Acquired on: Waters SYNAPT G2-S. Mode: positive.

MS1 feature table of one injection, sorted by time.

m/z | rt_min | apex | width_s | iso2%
116.962 | 8.25 | 2.6e2 | 56 | -
134.072 | 8.25 | 2.2e2 | 20 | -
401.154 | 8.25 | 1.8e2 | 39 | -
200.202 | 8.30 | 1.9e3 | 31 | -
286.311 | 8.30 | 1.7e3 | 20 | -
436.346 | 8.30 | 1.0e3 | 23 | -
249.184 | 8.30 | 6.3e2 | 61 | -
114.980 | 8.30 | 2.0e2 | 47 | -
114.091 | 8.30 | 1.7e2 | 28 | -
125.072 | 8.30 | 1.3e2 | 44 | -
133.064 | 8.38 | 1.5e3 | 76 | -
117.960 | 8.38 | 1.4e3 | 115 | -
385.178 | 8.38 | 1.1e3 | 36 | -
304.300 | 8.38 | 9.7e2 | 16 | -
329.209 | 8.38 | 8.7e2 | 21 | -
243.884 | 8.38 | 8.5e2 | 89 | -
321.203 | 8.38 | 5.6e2 | 24 | -
217.885 | 8.38 | 4.1e2 | 39 | -
230.143 | 8.38 | 3.3e2 | 75 | -
401.150 | 8.38 | 3.0e2 | 24 | -
145.956 | 8.38 | 2.6e2 | 99 | -
140.987 | 8.38 | 2.1e2 | 44 | -
118.968 | 8.38 | 1.9e2 | 44 | -
130.066 | 8.38 | 1.9e2 | 36 | -
235.169 | 8.44 | 7.7e2 | 16 | -
215.889 | 8.44 | 7.2e2 | 72 | -
293.208 | 8.44 | 7.0e2 | 53 | -
133.975 | 8.44 | 6.0e2 | 84 | -
365.229 | 8.44 | 4.4e2 | 36 | -
138.981 | 8.44 | 3.2e2 | 59 | -
311.127 | 8.44 | 3.0e2 | 33 | -
132.056 | 8.44 | 2.9e2 | 48 | -
350.259 | 8.44 | 2.6e2 | 33 | -
101.509 | 8.44 | 1.4e2 | 47 | -
165.991 | 8.52 | 8.9e2 | 100 | -
263.196 | 8.52 | 6.8e2 | 31 | -
263.201 | 8.52 | 5.8e2 | 20 | -
112.967 | 8.52 | 4.3e2 | 115 | -
145.982 | 8.52 | 2.2e2 | 39 | -
239.089 | 8.57 | 4.2e2 | 148 | -
118.976 | 8.57 | 2.6e2 | 39 | -
289.126 | 8.57 | 2.2e2 | 35 | -
335.219 | 8.63 | 1.7e3 | 28 | -
269.210 | 8.63 | 1.4e3 | 20 | -
313.235 | 8.63 | 1.2e3 | 25 | -
143.981 | 8.63 | 5.4e2 | 95 | -
279.194 | 8.71 | 1.1e3 | 23 | -
508.380 | 8.71 | 4.5e2 | 28 | -
227.127 | 8.71 | 3.9e2 | 152 | -
331.208 | 8.71 | 3.7e2 | 64 | -
561.359 | 8.71 | 3.7e2 | 28 | -
133.930 | 8.71 | 2.9e2 | 76 | -
277.213 | 8.77 | 1.7e3 | 16 | -
684.407 | 8.77 | 8.5e2 | 16 | -
167.987 | 8.77 | 6.0e2 | 45 | -
140.996 | 8.77 | 5.9e2 | 63 | -
245.880 | 8.77 | 4.0e2 | 84 | -
174.090 | 8.77 | 3.9e2 | 68 | -
116.974 | 8.77 | 3.3e2 | 40 | -
157.084 | 8.77 | 3.2e2 | 48 | -
611.330 | 8.85 | 8.1e2 | 23 | -
261.112 | 8.85 | 5.9e2 | 23 | -
142.988 | 8.85 | 3.8e2 | 91 | -
349.235 | 8.91 | 6.2e2 | 28 | -
145.106 | 8.91 | 3.3e2 | 120 | -
283.225 | 8.99 | 1.9e3 | 20 | -
321.240 | 8.99 | 7.0e2 | 33 | -
327.252 | 9.04 | 1.3e3 | 16 | -
291.229 | 9.04 | 1.2e3 | 32 | -
138.981 | 9.04 | 2.6e2 | 28 | -
363.250 | 9.10 | 1.6e3 | 15 | -
550.431 | 9.10 | 1.5e3 | 36 | -
309.203 | 9.18 | 1.3e3 | 16 | -
315.228 | 9.18 | 6.2e2 | 16 | -
307.226 | 9.18 | 4.0e2 | 20 | -
181.073 | 9.18 | 3.9e2 | 88 | -
153.065 | 9.18 | 3.6e2 | 60 | -
580.422 | 9.18 | 2.8e2 | 16 | -
132.079 | 9.18 | 2.2e2 | 28 | -
116.971 | 9.18 | 1.8e2 | 32 | -
305.245 | 9.24 | 1.1e3 | 21 | -
258.280 | 9.24 | 9.4e2 | 32 | -
531.386 | 9.24 | 7.7e2 | 28 | -
156.043 | 9.24 | 5.7e2 | 64 | -
289.157 | 9.24 | 3.8e2 | 25 | -
336.131 | 9.24 | 3.7e2 | 40 | -
284.331 | 9.24 | 2.8e2 | 63 | -
443.335 | 9.32 | 1.3e3 | 32 | -
535.322 | 9.32 | 1.3e3 | 25 | -
487.360 | 9.32 | 9.5e2 | 28 | -
579.351 | 9.32 | 7.9e2 | 16 | -
151.097 | 9.32 | 6.2e2 | 25 | -
185.115 | 9.32 | 5.6e2 | 132 | -
677.478 | 9.32 | 4.7e2 | 23 | -
258.823 | 9.32 | 4.5e2 | 56 | -
104.071 | 9.32 | 3.7e2 | 200 | -
117.961 | 9.32 | 3.7e2 | 36 | -
347.129 | 9.32 | 2.0e2 | 41 | -
491.298 | 9.38 | 1.0e3 | 12 | -
622.471 | 9.38 | 5.4e2 | 33 | -
366.140 | 9.38 | 5.2e2 | 81 | -
378.737 | 9.38 | 4.2e2 | 60 | -
193.132 | 9.38 | 3.6e2 | 140 | -
462.687 | 9.38 | 2.7e2 | 41 | -
299.147 | 9.38 | 2.5e2 | 33 | -
663.468 | 9.38 | 2.4e2 | 28 | -
141.067 | 9.38 | 2.1e2 | 49 | -
399.308 | 9.45 | 1.7e3 | 32 | -
343.132 | 9.45 | 7.4e2 | 28 | -
319.261 | 9.45 | 7.2e2 | 12 | -
220.112 | 9.45 | 6.5e2 | 36 | -
445.168 | 9.45 | 6.1e2 | 20 | -
362.763 | 9.45 | 6.0e2 | 64 | -
134.071 | 9.45 | 4.7e2 | 28 | -
467.297 | 9.45 | 4.4e2 | 20 | -
664.515 | 9.45 | 4.2e2 | 32 | -
335.256 | 9.45 | 3.1e2 | 44 | -
342.777 | 9.45 | 3.0e2 | 20 | -
343.174 | 9.45 | 2.8e2 | 15 | -
182.059 | 9.45 | 2.8e2 | 76 | -
365.105 | 9.45 | 2.8e2 | 36 | -
163.123 | 9.45 | 2.8e2 | 23 | -
338.342 | 9.45 | 2.7e2 | 28 | -
114.092 | 9.45 | 2.5e2 | 164 | -
327.100 | 9.51 | 1.5e3 | 20 | -
427.245 | 9.51 | 1.2e3 | 20 | -
236.168 | 9.51 | 9.6e2 | 97 | -
405.173 | 9.51 | 8.1e2 | 95 | -
285.204 | 9.51 | 6.5e2 | 140 | -
575.413 | 9.51 | 5.0e2 | 32 | -
449.200 | 9.51 | 4.7e2 | 92 | -
329.232 | 9.51 | 3.9e2 | 41 | -
136.049 | 9.51 | 3.9e2 | 125 | -
120.081 | 9.51 | 3.0e2 | 56 | -
339.155 | 9.51 | 2.6e2 | 40 | -
174.104 | 9.51 | 2.5e2 | 41 | -
312.126 | 9.51 | 2.4e2 | 23 | -
151.124 | 9.51 | 2.3e2 | 20 | -
424.730 | 9.51 | 2.3e2 | 33 | -
444.341 | 9.51 | 2.2e2 | 41 | -
354.286 | 9.57 | 6.3e2 | 25 | -
350.255 | 9.57 | 4.3e2 | 79 | -
339.253 | 9.57 | 4.1e2 | 48 | -
333.151 | 9.57 | 3.8e2 | 104 | -
361.237 | 9.57 | 3.2e2 | 68 | -
152.023 | 9.57 | 2.8e2 | 84 | -
221.115 | 9.57 | 2.8e2 | 59 | -
251.124 | 9.57 | 2.7e2 | 35 | -
381.258 | 9.57 | 2.6e2 | 33 | -
201.863 | 9.57 | 2.4e2 | 68 | -
621.274 | 9.57 | 2.4e2 | 44 | -
619.429 | 9.57 | 2.1e2 | 45 | -
114.067 | 9.65 | 9.7e2 | 53 | -
136.022 | 9.65 | 6.1e2 | 131 | -
138.055 | 9.65 | 4.9e2 | 81 | -
427.304 | 9.65 | 4.3e2 | 28 | -
243.887 | 9.65 | 4.0e2 | 48 | -
279.193 | 9.65 | 3.9e2 | 43 | -
515.357 | 9.65 | 3.6e2 | 20 | -
358.747 | 9.65 | 3.4e2 | 20 | -
162.907 | 9.65 | 2.7e2 | 60 | -
135.004 | 9.65 | 2.6e2 | 48 | -
261.146 | 9.65 | 2.5e2 | 36 | -
285.815 | 9.65 | 2.4e2 | 33 | -
293.173 | 9.65 | 2.2e2 | 28 | -
171.100 | 9.71 | 1.2e3 | 72 | -
337.105 | 9.71 | 9.8e2 | 109 | -
352.803 | 9.71 | 7.8e2 | 56 | -
369.262 | 9.71 | 6.7e2 | 32 | -
242.847 | 9.71 | 4.4e2 | 68 | -
346.789 | 9.71 | 4.2e2 | 81 | -
229.156 | 9.71 | 3.6e2 | 59 | -
326.810 | 9.71 | 3.5e2 | 53 | -
157.084 | 9.71 | 3.5e2 | 176 | -
153.067 | 9.71 | 3.3e2 | 64 | -
402.354 | 9.71 | 3.2e2 | 44 | -
623.378 | 9.71 | 2.9e2 | 40 | -
376.218 | 9.71 | 2.3e2 | 64 | -
259.078 | 9.71 | 2.3e2 | 31 | -
637.388 | 9.71 | 2.2e2 | 23 | -
216.837 | 9.79 | 1.2e3 | 64 | -
320.864 | 9.79 | 7.2e2 | 92 | -
609.359 | 9.79 | 6.8e2 | 36 | -
383.276 | 9.79 | 6.4e2 | 21 | -
481.315 | 9.79 | 4.9e2 | 31 | -
189.053 | 9.79 | 3.0e2 | 206 | -
456.840 | 9.79 | 2.7e2 | 68 | -
284.815 | 9.84 | 9.9e2 | 60 | -
368.777 | 9.84 | 8.2e2 | 31 | -
336.838 | 9.84 | 7.6e2 | 56 | -
250.179 | 9.84 | 6.9e2 | 24 | -
174.083 | 9.84 | 5.9e2 | 97 | -
300.788 | 9.84 | 5.7e2 | 44 | -
285.131 | 9.84 | 4.4e2 | 95 | -
462.864 | 9.84 | 3.9e2 | 51 | -
398.238 | 9.84 | 3.8e2 | 59 | -
339.248 | 9.84 | 3.7e2 | 44 | -
316.762 | 9.84 | 3.6e2 | 44 | -
167.093 | 9.84 | 3.4e2 | 28 | -
421.146 | 9.84 | 3.3e2 | 123 | -
